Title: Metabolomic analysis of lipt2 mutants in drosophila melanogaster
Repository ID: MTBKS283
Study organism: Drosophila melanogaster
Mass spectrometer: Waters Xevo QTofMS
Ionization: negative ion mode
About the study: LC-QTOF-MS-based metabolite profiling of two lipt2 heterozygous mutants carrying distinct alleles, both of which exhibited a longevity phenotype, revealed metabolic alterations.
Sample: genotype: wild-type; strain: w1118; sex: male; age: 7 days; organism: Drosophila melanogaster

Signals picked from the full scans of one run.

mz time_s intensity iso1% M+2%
99.049 486 4.1e0 - -
172.097 487 1.0e1 - -
299.006 487 7.1e0 - -
128.008 488 4.2e0 - -
96.963 488 4.1e0 - -
170.837 488 4.1e0 - -
170.084 488 3.0e0 - -
72.945 489 3.0e0 - -
128.961 490 1.2e1 - -
111.078 490 6.1e0 - -
203.986 491 4.1e0 - -
144.068 491 7.1e0 - -
89.025 495 1.3e1 - -
244.160 495 8.1e0 - -
113.096 495 5.1e0 - -
226.968 496 3.0e0 - -
103.044 497 4.1e0 - -
89.023 498 8.1e0 - -
155.070 500 1.4e1 - -
91.003 501 9.1e0 - -
242.971 501 7.1e0 - -
299.007 502 7.1e0 - -
201.027 502 8.9e0 - -
116.973 502 4.5e0 - -
105.020 502 2.0e0 - -
529.941 503 5.1e0 - -
60.015 504 7.7e0 - -
143.064 504 4.9e0 - -
168.830 504 3.0e0 - -
285.000 506 6.1e0 - -
72.943 506 3.0e0 - -
218.007 507 1.3e1 - -
91.004 508 6.1e0 - -
634.933 508 4.1e0 - -
170.087 509 1.3e1 - -
240.970 509 1.0e1 - -
559.933 509 9.1e0 - -
96.964 511 7.1e0 - -
125.042 511 4.1e0 - -
128.004 512 6.1e0 - -
171.063 512 5.1e0 - -
114.056 512 3.0e0 - -
99.048 513 2.0e0 - -
218.010 514 1.3e1 - -
60.016 514 9.7e0 - -
192.957 514 4.9e0 - -
116.973 514 6.1e0 - -
102.957 515 7.1e0 - -
156.106 515 3.0e0 - -
154.092 516 8.1e0 - -
218.004 518 1.2e1 - -
125.041 518 5.1e0 - -
114.057 519 3.0e0 - -
89.020 519 8.1e0 - -
156.106 519 3.0e0 - -
99.048 519 2.0e0 - -
128.959 521 1.3e1 - -
59.962 522 2.0e0 - -
244.154 523 7.1e0 - -
242.969 523 9.1e0 - -
89.025 523 7.9e0 - -
262.975 523 3.0e0 - -
87.043 526 5.1e0 - -
59.790 526 3.0e0 - -
244.966 526 6.1e0 - -
125.046 526 6.1e0 - -
547.974 526 5.1e0 - -
91.003 527 9.1e0 - -
223.021 527 6.1e0 - -
188.969 528 1.0e1 - -
130.942 528 5.6e0 - -
87.044 529 5.1e0 - -
142.019 530 1.3e1 - -
549.959 530 1.2e1 - -
134.869 530 3.0e0 - -
114.051 530 2.0e0 - -
525.464 531 1.1e1 - -
796.912 532 2.0e0 - -
240.977 533 3.0e0 - -
78.961 533 1.2e1 - -
513.291 534 9.8e0 - -
349.197 534 5.8e0 - -
544.950 535 1.4e1 - -
778.454 535 8.1e0 - -
192.018 535 5.1e0 - -
116.933 535 4.1e0 - -
169.047 537 6.1e0 - -
70.945 537 8.0e0 - -
218.004 537 6.1e0 - -
61.991 537 3.0e0 - -
170.831 538 9.1e0 - -
547.429 538 4.1e0 - -
605.989 538 4.1e0 - -
549.948 539 1.0e1 - -
89.030 539 6.1e0 - -
96.966 539 3.0e0 - -
565.934 540 1.0e1 - -
589.957 540 1.2e1 - -
128.960 540 1.0e1 - -
619.903 543 4.1e0 - -
242.962 544 8.1e0 - -
99.041 544 3.0e0 - -
188.975 544 1.6e1 - -
60.016 547 1.5e1 - -
203.988 547 4.1e0 - -
576.913 547 3.0e0 - -
96.957 549 4.1e0 - -
219.007 549 3.0e0 - -
299.006 549 1.2e1 - -
60.021 549 6.1e0 - -
174.949 549 3.0e0 - -
158.993 551 1.1e1 - -
89.025 551 9.0e0 - -
368.229 551 2.0e0 - -
188.973 551 1.0e1 - -
60.017 556 1.3e1 - -
70.944 556 3.0e0 - -
157.082 557 9.3e0 - -
182.992 557 5.7e0 - -
270.981 558 3.0e0 - -
61.022 558 2.0e0 - -
522.001 558 2.0e0 - -
114.053 558 3.0e0 - -
218.002 559 9.1e0 - -
527.974 559 5.1e0 - -
102.954 561 5.5e0 - -
240.969 561 9.1e0 - -
91.004 561 5.1e0 - -
224.984 562 2.0e0 - -
60.016 563 7.1e0 - -
70.948 563 6.1e0 - -
219.005 565 7.2e0 - -
128.003 565 5.1e0 - -
156.100 565 4.1e0 - -
284.982 565 3.0e0 - -
116.972 566 6.3e0 - -
188.974 567 1.3e1 - -
505.997 568 1.5e1 - -
158.989 568 7.9e0 - -
70.948 568 6.1e0 - -
242.974 568 6.1e0 - -
194.114 570 2.0e0 - -
157.087 570 1.0e1 - -
223.022 570 6.1e0 - -
87.047 572 3.0e0 - -
732.773 572 9.0e0 - -
220.990 572 6.1e0 - -
201.020 573 9.1e0 - -
218.008 575 1.3e1 - -
129.094 575 3.3e0 - -
157.996 575 7.1e0 - -
154.085 575 5.1e0 - -
105.015 576 3.0e0 - -
242.974 577 7.1e0 - -
299.000 578 6.1e0 - -
226.948 578 3.0e0 - -
158.983 579 1.1e1 - -
218.011 579 8.1e0 - -
102.959 579 5.1e0 - -
157.080 579 1.1e1 - -
128.002 580 7.1e0 - -
91.004 583 7.1e0 - -
242.968 583 5.1e0 - -
116.974 584 8.1e0 - -
72.943 584 4.1e0 - -
105.017 585 3.0e0 - -
120.046 586 4.1e0 - -
121.028 587 3.0e0 - -
155.074 589 1.1e1 - -
244.961 589 4.1e0 - -
70.944 589 3.0e0 - -
201.028 590 8.1e0 - -
72.940 590 5.1e0 - -
72.944 594 2.0e0 - -
224.129 595 4.1e0 - -
154.998 596 3.0e0 - -
170.831 596 3.0e0 - -
144.977 596 3.0e0 - -
99.046 596 3.0e0 - -
204.993 597 3.0e0 - -
89.022 598 8.1e0 - -
102.959 598 7.1e0 - -
284.986 598 5.1e0 - -
244.971 598 5.1e0 - -
157.988 598 4.1e0 - -
220.999 599 4.1e0 - -
60.017 600 1.0e1 - -
155.068 600 7.1e0 - -
192.967 602 4.1e0 - -
61.017 602 4.1e0 - -
170.085 604 4.1e0 - -
313.215 605 1.4e1 - -
72.943 605 3.0e0 - -
103.037 606 3.0e0 - -
218.009 607 1.1e1 - -
125.039 607 6.1e0 - -
116.969 608 6.1e0 - -
318.856 610 6.1e0 - -
170.078 610 2.0e0 - -
201.025 611 1.0e1 - -
128.958 612 1.1e1 - -
157.082 612 8.1e0 - -
70.949 612 3.0e0 - -
505.994 612 8.8e0 - -
60.019 613 1.0e1 - -
224.975 613 2.0e0 - -
91.003 614 3.0e0 - -
128.003 615 1.0e1 - -
59.703 615 4.4e0 - -
148.061 617 3.0e0 - -
240.974 618 8.1e0 - -
188.966 619 1.4e1 - -
155.068 619 1.3e1 - -
288.160 619 3.0e0 - -
120.038 620 5.0e0 - -
116.967 620 4.1e0 - -
187.016 620 3.0e0 - -
238.986 620 3.0e0 - -
116.974 621 6.1e0 - -
218.005 622 1.2e1 - -
154.093 623 5.1e0 - -
115.073 623 4.1e0 - -
201.030 624 8.1e0 - -
220.997 625 5.1e0 - -
87.042 625 4.1e0 - -
59.178 626 2.0e0 - -
128.002 626 8.2e0 - -
223.015 626 6.6e0 - -
158.994 627 1.1e1 - -
201.025 628 1.0e1 - -
89.024 628 1.0e1 - -
152.069 630 2.0e0 - -
70.949 631 7.1e0 - -
91.003 631 7.1e0 - -
240.963 632 6.1e0 - -
105.022 633 5.1e0 - -
168.100 634 6.6e0 - -
135.046 634 3.0e0 - -
218.008 635 9.1e0 - -
129.974 635 3.0e0 - -
115.076 635 3.0e0 - -
89.027 635 9.6e0 - -
128.963 636 1.2e1 - -
60.019 636 1.0e1 - -
116.972 638 5.1e0 - -
102.955 638 6.1e0 - -
157.087 640 1.3e1 - -
240.972 642 7.1e0 - -
382.535 642 5.6e0 - -
116.972 642 5.1e0 - -
87.044 642 3.0e0 - -
767.123 642 1.2e1 - -
105.015 643 6.0e0 - -
128.956 644 1.1e1 - -
535.573 644 9.1e0 - -
102.959 645 6.1e0 - -
87.049 645 2.0e0 - -
111.082 645 4.1e0 - -
144.975 645 4.1e0 - -
320.990 646 2.0e0 - -
70.947 649 3.0e0 - -
87.049 649 2.0e0 - -
218.005 649 1.2e1 - -
72.945 649 4.1e0 - -
128.960 651 1.4e1 - -
60.018 651 7.7e0 - -
87.043 652 5.1e0 - -
158.988 653 1.5e1 - -
103.042 653 3.0e0 - -
125.045 654 8.1e0 - -
121.032 654 3.0e0 - -
115.034 655 2.0e0 - -
102.958 656 6.8e0 - -
144.975 656 4.6e0 - -
87.047 656 4.1e0 - -
188.970 657 9.1e0 - -
156.105 658 3.0e0 - -
201.025 659 5.8e0 - -
87.044 661 8.1e0 - -
91.004 661 6.4e0 - -
120.038 661 4.1e0 - -
128.955 661 1.0e1 - -
116.971 661 5.1e0 - -
299.001 661 5.1e0 - -
111.079 661 3.0e0 - -
128.001 662 7.1e0 - -
157.993 664 6.1e0 - -
61.017 664 3.0e0 - -
179.055 664 3.0e0 - -
125.042 666 6.1e0 - -
128.959 666 1.5e1 - -
182.988 668 7.1e0 - -
299.001 668 8.1e0 - -
105.018 668 7.1e0 - -
102.953 668 5.1e0 - -
90.998 670 5.1e0 - -
96.963 672 7.1e0 - -
201.118 675 4.1e0 - -
188.977 677 1.0e1 - -
154.084 677 5.1e0 - -
111.079 677 4.1e0 - -
144.975 677 3.6e0 - -
114.980 677 2.0e0 - -
218.007 677 9.1e0 - -
111.031 677 3.0e0 - -
59.226 677 2.0e0 - -
109.036 678 2.0e0 - -
89.023 680 1.0e1 - -
105.020 680 7.1e0 - -
143.978 680 4.1e0 - -
168.985 682 1.3e1 - -
201.027 682 6.9e0 - -
102.956 682 6.1e0 - -
241.107 682 3.0e0 - -
128.957 684 1.4e1 - -
154.091 684 5.1e0 - -
99.004 686 3.0e0 - -
59.163 689 2.0e0 - -
89.023 690 1.1e1 - -
91.003 690 7.1e0 - -
208.998 690 3.0e0 - -
72.944 691 5.1e0 - -
60.016 692 8.7e0 - -
157.090 693 8.1e0 - -
87.046 693 6.1e0 - -
128.956 695 1.0e1 - -
155.068 695 7.1e0 - -
201.018 695 6.8e0 - -
157.085 695 6.1e0 - -
154.086 697 4.1e0 - -
74.939 697 3.0e0 - -
100.936 697 3.0e0 - -
181.123 698 3.1e0 - -
104.950 698 5.1e0 - -
155.072 699 7.1e0 - -
218.002 699 5.1e0 - -
72.942 699 3.0e0 - -
157.995 700 6.5e0 - -
59.614 700 2.0e0 - -
144.979 701 5.1e0 - -
182.986 701 7.1e0 - -
299.010 702 7.1e0 - -
102.956 703 9.1e0 - -
59.159 703 3.0e0 - -
168.985 704 1.1e1 - -
99.047 704 4.1e0 - -
128.955 705 1.2e1 - -
60.015 705 9.9e0 - -
125.043 705 6.1e0 - -
143.024 706 6.8e0 - -
70.948 706 4.1e0 - -
111.029 708 3.2e0 - -
114.051 708 3.0e0 - -
154.998 709 5.1e0 - -
103.038 710 8.1e0 - -
168.991 710 7.1e0 - -
72.944 710 3.0e0 - -
433.166 711 6.1e0 - -
171.099 714 4.1e0 - -
125.043 715 5.1e0 - -
144.973 715 5.1e0 - -
103.043 715 3.0e0 - -
61.018 717 2.0e0 - -
278.948 719 2.0e0 - -
155.068 721 9.1e0 - -
274.163 721 8.1e0 - -
87.045 722 6.1e0 - -
96.048 722 3.0e0 - -
99.042 722 3.0e0 - -
212.986 723 6.5e0 - -
105.021 723 6.1e0 - -
209.164 724 1.2e1 - -
129.088 724 5.1e0 - -
182.991 724 7.1e0 - -
224.121 724 4.1e0 - -
120.037 725 7.1e0 - -
125.037 725 4.1e0 - -
158.993 726 7.1e0 - -
96.969 728 6.1e0 - -
274.164 728 5.1e0 - -
129.008 729 4.1e0 - -
60.017 729 1.3e1 - -
100.937 729 4.1e0 - -
102.959 730 7.1e0 - -
59.170 731 3.0e0 - -
218.003 731 3.0e0 - -
120.038 731 4.1e0 - -
70.948 732 3.0e0 - -
168.988 734 8.1e0 - -
242.161 734 3.0e0 - -
142.552 734 2.0e0 - -
188.974 736 7.1e0 - -
142.175 737 3.0e0 - -
120.032 737 3.0e0 - -
104.952 738 2.0e0 - -
943.534 738 7.1e0 - -
102.955 739 8.1e0 - -
157.083 740 7.5e0 - -
99.047 740 6.1e0 - -
125.043 741 6.1e0 - -
